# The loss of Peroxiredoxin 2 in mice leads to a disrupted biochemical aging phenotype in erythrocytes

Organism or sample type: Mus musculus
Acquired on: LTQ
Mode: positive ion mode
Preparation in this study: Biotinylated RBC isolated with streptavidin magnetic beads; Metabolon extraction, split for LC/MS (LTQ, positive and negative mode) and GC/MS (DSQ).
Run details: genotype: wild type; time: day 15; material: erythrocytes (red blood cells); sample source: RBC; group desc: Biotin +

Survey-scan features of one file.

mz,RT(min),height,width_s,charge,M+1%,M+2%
794.4,6.00,1.4e5,2,1,50,-
805.3,6.01,4.1e7,4,-,-,-
810.3,6.01,2.2e6,5,-,-,-
802.8,6.01,9.2e5,5,-,-,-
801.9,6.01,5.0e5,3,-,-,-
825.3,6.01,2.0e5,2,-,-,-
624.4,6.01,9.9e4,2,1,36,-
744.5,6.01,9.5e4,3,1,46,28
796.0,6.01,9.3e4,3,-,-,-
748.4,6.01,2.3e5,3,1,54,-
495.7,6.01,1.8e5,4,-,-,-
705.4,6.01,1.1e5,4,-,-,-
411.5,6.02,3.2e6,5,1,16,3
787.6,6.02,9.6e5,4,1,43,-
784.5,6.02,5.2e5,2,1,55,-
826.4,6.02,5.0e5,4,1,56,-
827.8,6.02,1.8e5,5,-,-,-
800.6,6.02,1.8e5,4,-,-,-
408.0,6.02,1.5e5,2,-,-,-
417.4,6.03,1.1e6,5,1,25,-
786.6,6.03,8.8e5,5,-,-,-
359.3,6.03,2.8e5,15,-,-,-
161.0,6.04,1.7e5,9,-,-,-
512.3,6.04,1.1e5,2,1,24,-
742.4,6.08,1.3e5,4,1,49,-
819.8,6.10,1.4e5,4,1,83,-
409.1,6.10,6.5e5,3,1,42,-
177.0,6.11,3.2e5,14,-,-,-
819.1,6.11,1.6e5,2,1,57,-
328.7,6.11,1.0e5,6,-,-,-
206.0,6.11,9.6e4,13,-,-,-
394.5,6.12,3.0e5,2,-,-,-
174.9,6.13,5.1e5,11,-,-,-
172.9,6.14,8.3e5,14,-,-,-
206.7,6.14,2.4e5,8,-,-,-
176.1,6.14,1.4e5,9,-,-,-
204.7,6.14,4.8e5,6,-,-,-
804.4,6.14,1.8e5,6,-,-,-
200.8,6.14,1.6e5,17,-,-,-
526.2,6.14,1.3e5,3,-,-,-
174.2,6.15,1.4e5,14,-,-,-
484.0,6.16,3.9e5,2,1,19,11
805.4,6.16,8.6e5,4,-,-,-
810.9,6.16,2.5e5,4,-,-,-
391.1,6.17,1.7e5,14,-,-,-
194.8,6.18,4.2e5,9,-,-,-
829.9,6.18,2.0e5,5,-,-,-
180.7,6.19,1.3e6,9,-,-,-
411.2,6.19,5.5e5,5,-,-,-
148.9,6.20,7.2e5,9,-,-,-
411.8,6.20,3.5e5,7,-,-,-
180.1,6.20,2.6e5,4,-,-,-
208.7,6.20,1.9e5,14,-,-,-
812.2,6.20,1.8e5,3,-,-,-
410.5,6.20,1.5e5,2,-,-,-
401.4,6.20,1.4e5,5,1,35,-
825.8,6.20,1.1e5,6,-,-,-
784.5,6.20,2.7e5,4,1,49,-
338.3,6.20,9.6e4,3,1,30,-
826.7,6.21,2.3e5,2,1,68,-
666.3,6.21,2.0e5,2,1,47,16
204.2,6.21,1.4e5,6,-,-,-
834.7,6.21,1.3e5,5,-,-,-
824.6,6.21,1.2e5,2,-,-,-
724.3,6.22,1.4e5,4,1,45,12
423.0,6.23,6.9e5,3,1,27,6
828.7,6.23,1.9e5,9,-,-,-
856.4,6.23,9.6e4,5,-,-,-
354.2,6.24,8.8e5,16,1,22,-
180.1,6.24,2.5e5,4,-,-,-
857.7,6.24,1.8e5,2,1,78,-
833.4,6.24,1.5e5,3,-,-,-
422.4,6.24,1.2e5,5,-,-,-
853.3,6.25,3.0e5,2,1,82,27
441.3,6.25,1.3e5,4,-,-,-
852.4,6.25,1.2e5,5,-,-,-
186.9,6.25,1.2e5,13,-,-,-
155.1,6.25,1.1e5,11,-,-,-
439.5,6.25,9.4e4,6,-,-,-
419.0,6.25,1.6e6,4,1,24,7
435.8,6.25,3.9e5,4,1,28,11
854.9,6.25,2.2e5,3,-,-,-
858.3,6.25,1.2e5,2,-,-,-
435.2,6.26,2.8e5,4,-,-,-
835.2,6.26,1.4e5,7,-,-,-
433.4,6.26,1.0e5,6,-,-,-
394.5,6.27,2.5e5,2,-,-,-
826.3,6.27,1.3e5,3,-,-,-
164.9,6.27,4.9e5,5,-,-,-
829.4,6.27,4.3e5,4,1,49,-
102.2,6.27,3.7e5,25,1,10,-
411.2,6.27,3.7e5,5,-,-,-
196.8,6.27,2.4e5,17,-,-,-
434.4,6.27,2.1e5,3,-,-,-
418.5,6.28,1.4e5,2,-,-,-
764.3,6.28,1.1e5,3,1,70,-
830.9,6.28,1.1e5,3,1,79,-
101.2,6.28,1.2e5,17,-,-,-
198.8,6.29,3.5e5,19,1,24,-
454.0,6.29,1.1e5,2,1,25,11
166.1,6.30,9.5e4,32,-,-,-
167.0,6.31,1.5e5,51,-,-,-
198.0,6.31,1.3e5,14,-,-,-
204.1,6.31,9.9e4,9,-,-,-
324.3,6.31,1.3e5,25,-,-,-
410.3,6.31,1.0e5,14,-,-,-
152.1,6.36,1.1e5,24,-,-,-
135.1,6.37,1.6e5,19,-,-,-
195.8,6.38,1.0e6,16,-,-,-
151.1,6.38,2.4e5,22,-,-,-
410.8,6.38,1.0e5,2,-,-,-
164.0,6.45,2.2e5,22,-,-,-
194.0,6.46,9.4e4,32,-,-,-
182.0,6.48,1.0e5,48,-,-,-
209.8,6.55,1.8e5,25,-,-,-
150.1,6.55,1.0e5,27,-,-,-
148.1,6.58,1.6e5,2,-,-,-
169.1,6.58,1.3e5,40,-,-,-
195.2,6.60,1.0e5,15,-,-,-
394.5,6.79,1.1e5,3,-,-,-
